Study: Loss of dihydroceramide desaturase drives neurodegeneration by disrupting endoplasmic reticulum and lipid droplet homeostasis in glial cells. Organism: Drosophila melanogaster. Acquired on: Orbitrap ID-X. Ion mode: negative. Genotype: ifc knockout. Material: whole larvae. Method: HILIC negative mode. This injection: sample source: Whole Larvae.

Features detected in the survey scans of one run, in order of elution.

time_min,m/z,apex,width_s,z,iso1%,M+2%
10.77,98.025,3.0e4,4,-,-,-
10.77,123.902,2.1e4,27,-,-,-
10.77,118.051,1.5e4,3,-,-,-
10.81,130.087,5.3e4,6,-,-,-
10.82,178.051,8.8e4,3,-,-,-
10.83,113.036,2.3e4,13,-,-,-
10.84,135.045,4.2e4,16,-,-,-
10.85,145.098,6.0e4,6,-,-,-
10.85,130.087,5.5e4,3,-,-,-
10.85,123.902,2.4e4,5,-,-,-
10.85,118.051,1.6e4,6,-,-,-
10.85,112.986,1.5e4,9,-,-,-
10.86,195.086,2.7e4,17,1,7,-
10.86,178.060,2.5e4,18,1,7,-
10.86,347.215,2.0e4,10,-,-,-
10.86,695.442,1.8e4,9,1,27,5
10.87,178.051,9.3e4,4,1,5,-
10.87,156.078,7.5e4,12,1,8,-
10.87,521.329,3.9e4,11,1,20,3
10.87,93.001,2.9e4,2,1,9,-
10.87,174.101,2.7e4,13,-,-,-
10.87,157.052,1.9e4,10,-,-,-
10.89,97.041,3.7e4,3,-,-,-
10.89,119.025,3.3e4,8,-,-,-
10.90,130.087,5.0e4,3,-,-,-
10.91,94.981,1.7e5,2,-,-,-
10.92,91.022,1.0e5,3,-,-,-
10.92,145.098,4.5e4,7,-,-,-
10.92,92.025,1.9e4,8,-,-,-
10.94,178.051,8.5e4,4,-,-,-
10.94,341.109,3.0e4,6,1,14,-
10.94,118.051,1.5e4,3,-,-,-
10.95,94.981,1.7e5,5,-,-,-
10.95,91.022,1.0e5,4,-,-,-
10.95,82.030,2.1e4,26,-,-,-
10.95,134.047,2.0e4,35,-,-,-
10.96,133.014,3.7e4,6,-,-,-
10.96,103.040,3.3e4,24,-,-,-
10.96,93.001,2.9e4,7,-,-,-
10.96,123.902,2.1e4,70,-,-,-
10.96,147.030,2.1e4,6,-,-,-
10.97,174.108,8.3e4,5,-,-,-
10.97,97.041,4.0e4,5,-,-,-
10.97,98.025,3.2e4,7,-,-,-
10.97,157.052,1.8e4,5,-,-,-
10.98,178.051,8.4e4,2,-,-,-
11.00,93.001,2.7e4,4,-,-,-
11.01,119.025,3.3e4,6,-,-,-
11.02,178.051,8.9e4,4,-,-,-
11.04,113.036,2.3e4,3,-,-,-
11.06,94.981,1.7e5,5,-,-,-
11.07,130.041,1.3e4,11,-,-,-
11.08,131.083,1.2e5,3,-,-,-
11.08,112.052,3.8e4,4,-,-,-
11.09,341.108,2.6e4,3,1,13,-
11.09,157.052,2.0e4,9,-,-,-
11.11,119.025,3.5e4,6,-,-,-
11.13,113.036,2.3e4,5,-,-,-
11.13,82.030,2.0e4,3,1,5,-
11.14,112.986,1.7e4,12,-,-,-
11.15,128.035,1.0e5,31,-,-,-
11.16,111.020,1.3e4,132,-,-,-
11.18,92.025,1.9e4,12,-,-,-
11.19,100.986,2.0e4,27,-,-,-
11.19,96.960,2.0e4,24,-,-,-
11.20,118.051,1.5e4,4,-,-,-
11.21,94.981,1.9e5,17,-,-,-
11.21,157.052,2.3e4,16,-,-,-
11.22,135.045,4.2e4,6,-,-,-
11.22,112.052,4.1e4,10,-,-,-
11.23,178.051,9.2e4,13,-,-,-
11.23,93.002,3.0e4,5,-,-,-
11.23,82.030,2.2e4,6,-,-,-
11.23,118.051,1.5e4,26,-,-,-
11.24,91.022,1.2e5,3,-,-,-
11.24,103.040,3.6e4,16,-,-,-
11.24,119.025,3.5e4,5,-,-,-
11.24,113.036,2.5e4,8,-,-,-
11.24,159.031,2.0e4,43,-,-,-
11.25,191.020,8.7e4,3,1,6,-
11.25,133.014,6.4e4,3,-,-,-
11.25,341.108,5.8e4,3,-,-,-
11.25,96.970,3.5e4,3,-,-,-
11.25,147.030,2.7e4,3,-,-,-
11.26,88.040,9.5e4,4,-,-,-
11.27,91.022,1.2e5,10,-,-,-
11.27,91.030,4.3e4,25,-,-,-
11.27,100.986,1.9e4,3,-,-,-
11.29,130.087,6.0e4,34,-,-,-
11.29,92.025,1.9e4,4,-,-,-
11.30,133.014,4.0e4,3,-,-,-
11.30,341.108,3.2e4,3,-,-,-
11.30,101.024,2.1e4,35,-,-,-
11.30,147.030,1.7e4,3,-,-,-
11.32,82.030,2.1e4,7,-,-,-
11.33,119.025,3.3e4,4,-,-,-
11.33,121.041,2.1e4,41,-,-,-
11.35,92.025,1.9e4,3,-,-,-
11.37,191.020,7.5e4,4,1,5,-
11.37,133.014,4.8e4,3,-,-,-
11.37,341.108,4.2e4,3,-,-,-
11.37,103.040,3.5e4,6,-,-,-
11.37,147.030,2.0e4,3,-,-,-
11.40,83.025,4.4e4,3,-,-,-
11.40,113.036,2.3e4,6,1,6,-
11.41,88.041,9.3e4,4,-,-,-
11.41,135.045,4.3e4,6,-,-,-
11.42,112.052,4.0e4,11,1,6,-
11.42,119.025,3.3e4,4,-,-,-
11.43,114.056,5.7e4,5,-,-,-
11.45,121.041,2.1e4,8,-,-,-
11.45,92.025,2.0e4,9,1,6,-
11.45,157.052,1.9e4,8,-,-,-
11.47,112.052,4.0e4,10,-,-,-
11.48,128.035,1.0e5,19,-,-,-
11.48,112.986,1.8e4,22,-,-,-
11.48,132.020,1.6e4,68,-,-,-
11.49,135.045,4.1e4,3,-,-,-
11.49,82.030,2.3e4,13,-,-,-
11.51,100.986,2.1e4,4,-,-,-
11.52,119.025,3.3e4,8,-,-,-
11.53,87.009,1.5e4,7,-,-,-
11.54,98.025,3.9e4,48,-,-,-
11.55,90.010,3.6e4,20,-,-,-
11.55,113.036,2.5e4,8,-,-,-
11.56,99.020,6.9e4,78,-,-,-
11.56,196.939,3.8e4,33,-,-,-
11.57,94.981,1.8e5,3,-,-,-
11.57,135.045,4.5e4,6,-,-,-
11.58,88.040,9.7e4,16,-,-,-
11.58,91.030,4.5e4,18,-,-,-
11.58,92.025,2.0e4,10,-,-,-
11.61,128.035,1.0e5,5,-,-,-
11.62,94.981,1.8e5,10,-,-,-
11.62,130.087,5.9e4,26,-,-,-
11.62,119.025,3.4e4,8,-,-,-
11.62,159.031,1.9e4,10,-,-,-
11.62,112.986,1.8e4,82,-,-,-
11.62,118.051,1.5e4,4,-,-,-
11.64,128.035,1.0e5,6,-,-,-
11.64,89.025,5.4e4,6,-,-,-
11.64,112.052,4.2e4,3,-,-,-
11.65,178.051,9.2e4,11,-,-,-
11.66,103.040,3.7e4,17,-,-,-
11.66,157.052,1.9e4,11,-,-,-
11.67,93.002,2.9e4,4,-,-,-
11.68,88.041,8.6e4,4,-,-,-
11.69,135.045,4.2e4,7,-,-,-
11.69,112.052,4.0e4,3,-,-,-
11.69,119.025,2.8e4,3,-,-,-
11.70,91.022,1.2e5,11,-,-,-
11.71,82.030,2.3e4,11,-,-,-
11.76,196.939,5.0e4,5,-,-,-
11.76,141.021,4.6e4,14,-,-,-
11.76,112.052,3.8e4,7,-,-,-
11.76,103.040,3.8e4,6,-,-,-
11.76,90.010,3.3e4,15,-,-,-
11.77,121.041,2.3e4,61,-,-,-
11.77,82.030,2.2e4,4,-,-,-
11.78,94.981,1.6e5,5,-,-,-
11.78,83.025,4.5e4,5,-,-,-
11.78,134.047,1.9e4,22,-,-,-
11.78,92.025,1.8e4,6,-,-,-
11.79,118.051,1.5e4,80,-,-,-
11.82,103.040,3.6e4,3,-,-,-
11.84,98.025,3.5e4,6,-,-,-
11.87,119.025,2.9e4,4,-,-,-
11.89,196.939,1.1e5,8,-,-,-
11.91,218.921,2.1e4,14,-,-,-
11.92,119.025,2.7e4,3,-,-,-
11.94,258.913,3.5e4,14,-,-,-
11.95,416.898,2.2e4,3,-,-,-
11.96,156.946,6.6e4,9,-,-,-
11.97,91.022,1.3e5,8,-,-,-
11.97,99.006,8.2e4,3,-,-,-
11.97,98.025,3.4e4,8,-,-,-
11.98,94.981,2.0e5,33,-,-,-
11.98,103.040,3.2e4,24,-,-,-
11.99,196.939,7.9e4,2,-,-,-
11.99,228.928,1.8e4,4,-,-,-
12.00,665.781,1.4e4,6,-,-,-
12.00,367.881,1.4e5,7,1,5,-
12.00,506.833,1.2e5,8,-,-,-
12.00,189.943,2.9e4,12,-,-,-
12.00,718.763,2.5e4,7,-,-,-
12.00,359.891,2.0e4,9,-,-,-
12.00,168.962,2.0e4,14,-,-,-
12.00,295.907,1.9e4,8,-,-,-
12.00,559.816,1.7e4,4,-,-,-
12.00,368.383,1.6e4,4,2,46,-
12.00,348.387,1.6e4,7,-,-,-
12.01,310.935,1.2e5,9,-,-,-
12.01,147.963,5.3e4,14,-,-,-
12.01,824.729,3.8e4,8,1,14,-
12.01,244.963,3.7e4,10,-,-,-
12.01,203.987,3.0e4,12,-,-,-
12.02,347.885,1.8e5,7,1,6,-
12.02,88.040,8.7e4,6,1,5,-
12.02,612.798,7.8e4,7,-,-,-
12.02,187.955,5.5e4,7,1,5,-
12.02,96.988,5.3e4,10,-,-,-
12.02,416.899,5.0e4,7,-,-,-
12.02,171.960,3.7e4,11,-,-,-
12.02,253.927,2.7e4,10,-,-,-
12.02,314.900,2.5e4,5,-,-,-
12.02,92.025,1.8e4,31,-,-,-
12.02,309.951,1.7e4,7,-,-,-
12.02,930.693,1.6e4,5,-,-,-
12.03,184.968,1.3e5,11,-,-,-
12.03,202.953,9.4e4,11,-,-,-
12.03,128.035,9.4e4,8,-,-,-
12.03,376.906,7.4e4,8,1,7,-
12.03,546.827,4.8e4,8,1,7,-
12.03,98.025,3.4e4,12,-,-,-
12.03,277.925,2.2e4,8,-,-,-
12.03,101.989,1.9e4,15,-,-,-
12.03,150.962,1.7e4,14,-,-,-
12.03,190.944,1.7e4,12,-,-,-
12.03,181.009,1.6e4,12,-,-,-
12.03,408.884,1.6e4,5,-,-,-
12.03,522.862,1.5e4,6,-,-,-
12.03,355.901,1.4e4,5,-,-,-
12.03,236.931,1.3e4,11,-,-,-
12.03,399.883,1.3e4,8,-,-,-
12.04,116.960,1.5e5,3,-,-,-
12.04,141.021,3.5e4,4,-,-,-
12.04,293.920,3.4e4,9,-,-,-
12.04,269.959,3.1e4,10,-,-,-
12.04,482.872,2.6e4,7,-,-,-
12.04,141.017,2.6e4,11,-,-,-
12.04,138.999,2.6e4,14,-,-,-
12.04,734.737,2.3e4,6,-,-,-
12.04,202.071,2.2e4,2,-,-,-
12.04,190.955,2.0e4,12,-,-,-
12.04,76.970,1.7e4,25,-,-,-
12.04,211.953,1.4e4,8,-,-,-
12.04,620.785,1.3e4,6,-,-,-
12.04,522.866,1.3e4,6,-,-,-
12.05,270.943,1.7e5,11,-,-,-
12.05,202.079,1.7e5,21,-,-,-
12.05,178.934,1.5e5,3,-,-,-
12.05,140.978,6.2e4,12,-,-,-
12.05,375.868,5.7e4,6,-,-,-
12.05,628.772,4.7e4,5,-,-,-
12.05,272.922,4.4e4,9,-,-,-
12.05,227.948,2.6e4,10,-,-,-
12.05,840.701,2.6e4,6,-,-,-
12.05,102.990,1.3e4,17,-,-,-
12.06,99.006,1.0e5,14,-,-,-
12.06,355.872,8.5e4,6,1,9,-
12.06,408.855,8.2e4,6,-,-,-
12.06,142.996,5.4e4,7,-,-,-
12.06,163.994,4.2e4,14,-,-,-
12.07,182.989,2.8e4,12,-,-,-
12.07,237.932,1.8e4,12,-,-,-
12.07,578.769,1.4e4,6,-,-,-
12.07,81.991,1.3e4,14,-,-,-
12.08,141.021,2.8e4,2,-,-,-
12.08,98.022,2.2e4,15,-,-,-
12.08,140.940,1.5e4,4,-,-,-
12.08,522.807,6.2e4,7,1,8,8
12.08,612.799,2.6e4,2,-,-,-
12.08,125.981,1.9e4,13,-,-,-
12.09,456.834,1.1e5,8,1,6,-
12.09,284.898,6.0e4,9,-,-,-
12.09,363.859,5.7e4,6,1,18,-
12.09,326.908,5.5e4,9,-,-,-
12.09,392.880,4.0e4,8,-,-,-
12.09,562.799,3.6e4,7,-,-,-
12.09,644.743,3.0e4,5,1,21,-
12.09,383.855,2.9e4,8,1,19,-
12.09,352.868,2.1e4,5,-,-,-
12.09,856.676,1.7e4,7,-,-,-
12.09,482.872,1.5e4,2,-,-,-
12.10,72.970,5.4e4,3,-,-,-
12.10,432.873,2.6e4,8,-,-,-
12.10,202.071,1.7e4,4,-,-,-
12.10,750.712,1.6e4,4,-,-,-
12.10,498.844,1.6e4,8,-,-,-
12.10,391.841,1.3e4,8,1,30,-
12.11,538.778,3.5e4,8,-,-,-
12.11,113.036,2.4e4,40,-,-,-
12.11,578.774,2.3e4,8,-,-,-
12.11,269.901,1.9e4,11,-,-,-
12.11,144.977,1.7e4,2,-,-,-
12.11,309.893,1.6e4,10,-,-,-
12.11,448.847,1.5e4,8,-,-,-
12.11,134.047,1.9e4,26,-,-,-
12.12,156.946,4.5e4,2,-,-,-
12.12,408.855,3.7e4,5,-,-,-
12.12,173.489,1.9e4,9,-,-,-
12.12,145.979,1.3e4,17,-,-,-
12.13,135.045,4.7e4,42,-,-,-
12.13,141.021,3.2e4,3,-,-,-
12.13,660.721,2.2e4,7,-,-,-
12.13,383.857,1.9e4,5,-,-,-
12.13,872.651,1.6e4,6,-,-,-
12.14,432.816,1.5e5,9,1,6,10
12.14,286.916,7.7e4,11,-,-,-
12.14,206.911,5.2e4,13,-,-,-
12.14,472.810,5.0e4,7,-,-,-
12.14,538.782,4.7e4,8,-,-,-
12.14,424.828,3.7e4,8,-,-,-
12.14,644.747,2.4e4,6,-,-,-
12.14,392.881,2.4e4,5,-,-,-
12.14,594.743,1.4e4,9,-,-,-
12.14,766.686,1.3e4,6,-,-,-
12.14,121.029,1.3e4,135,-,-,-
12.15,366.843,1.7e5,10,-,-,-
12.15,91.022,1.1e5,4,-,-,-
12.15,88.040,8.3e4,6,-,-,-
12.15,472.808,5.1e4,8,-,-,-
12.15,95.986,4.4e4,5,-,-,-
12.15,114.980,3.4e4,6,-,-,-
12.15,554.756,3.3e4,9,-,-,-
12.15,288.896,3.3e4,10,-,-,-
12.15,342.882,3.0e4,12,-,-,-
12.15,554.751,2.8e4,11,-,-,-
12.15,140.940,2.5e4,10,-,-,-
12.15,368.841,2.2e4,6,-,-,-
12.15,371.846,2.2e4,8,-,-,-
12.15,440.802,1.7e4,7,-,-,-
12.16,128.035,9.0e4,5,-,-,-
12.16,578.775,2.0e4,3,-,-,-
12.16,488.781,1.8e4,11,-,-,-
12.16,594.749,1.5e4,9,-,-,-
12.16,202.071,1.3e4,5,-,-,-
12.17,180.952,1.1e5,16,-,-,-
12.17,379.833,1.5e4,7,-,-,-
12.18,158.970,3.4e4,16,-,-,-
12.18,424.830,2.1e4,6,-,-,-
12.19,408.855,1.6e4,5,-,-,-
12.19,448.790,8.3e4,9,-,-,-
12.19,220.945,7.2e4,15,-,-,-
12.19,184.929,4.9e4,15,-,-,-
12.19,302.890,4.4e4,13,-,-,-
12.19,488.784,3.1e4,9,-,-,-
12.19,304.869,2.5e4,12,-,-,-
12.19,570.730,1.9e4,10,-,-,-
12.19,440.804,1.7e4,6,-,-,-
12.19,450.786,1.5e4,3,-,-,-
12.19,782.660,1.3e4,8,-,-,-
12.20,464.762,2.4e4,3,-,-,-
12.20,161.953,1.6e4,13,-,-,-
12.20,203.929,1.5e4,13,-,-,-
12.20,384.816,1.4e4,9,-,-,-
12.20,183.935,1.3e4,15,-,-,-
12.21,448.791,6.1e4,4,-,-,-
12.21,95.986,4.4e4,1,-,-,-
12.22,82.030,2.2e4,42,-,-,-
12.22,163.937,1.6e4,15,-,-,-
12.23,156.946,6.3e4,7,-,-,-
12.23,114.980,4.5e4,12,-,-,-
12.23,570.724,1.3e4,7,-,-,-
12.24,342.825,1.3e5,11,1,4,18
12.24,194.908,8.4e4,12,-,-,-
12.24,382.817,7.7e4,11,-,-,-
12.24,162.948,4.7e4,17,-,-,-
12.24,112.052,3.8e4,40,-,-,-
12.24,464.764,3.0e4,10,-,-,-
12.25,276.854,1.4e5,10,-,-,-
12.25,91.022,1.1e5,5,-,-,-
12.25,128.035,8.4e4,8,-,-,-
12.25,398.792,3.4e4,10,-,-,-
12.25,278.852,2.5e4,10,-,-,-
12.25,320.843,1.9e4,11,-,-,-
12.25,318.864,1.4e4,11,-,-,-
12.25,274.887,1.3e4,16,-,-,-
12.25,114.936,1.3e4,48,-,-,-
12.26,88.040,8.8e4,6,-,-,-
12.26,97.041,3.4e4,4,-,-,-
12.27,236.861,1.7e5,6,1,3,19
12.27,178.934,1.7e5,4,-,-,-
12.27,72.970,1.3e5,17,-,-,-
12.27,95.986,5.1e4,4,-,-,-
12.28,156.946,6.7e4,3,-,-,-
12.28,292.828,1.9e4,7,-,-,-
12.28,196.926,1.7e4,14,-,-,-
12.28,198.905,1.6e5,13,-,-,-
12.28,358.799,3.7e4,9,-,-,-
12.28,464.765,2.5e4,5,-,-,-
12.28,200.903,2.2e4,13,-,-,-
12.28,148.040,1.6e4,147,-,-,-
12.29,95.986,4.3e4,6,-,-,-
12.30,118.958,7.3e4,6,-,-,-
12.31,154.915,6.2e4,13,-,-,-
12.32,144.975,1.5e5,3,-,-,-
12.32,91.022,1.1e5,12,-,-,-
12.32,156.946,8.8e4,3,-,-,-
12.32,212.913,4.0e4,20,-,-,-
12.32,98.025,3.2e4,10,-,-,-
12.32,103.040,3.1e4,15,-,-,-
12.33,94.981,1.2e5,2,-,-,-
12.37,128.035,7.4e4,3,-,-,-
12.37,366.844,1.3e4,7,-,-,-
12.37,119.025,3.0e4,30,-,-,-
12.38,178.934,5.1e4,5,-,-,-
12.39,93.009,2.1e5,4,-,-,-
12.39,144.975,8.1e4,3,-,-,-
12.39,134.047,1.6e4,3,-,-,-
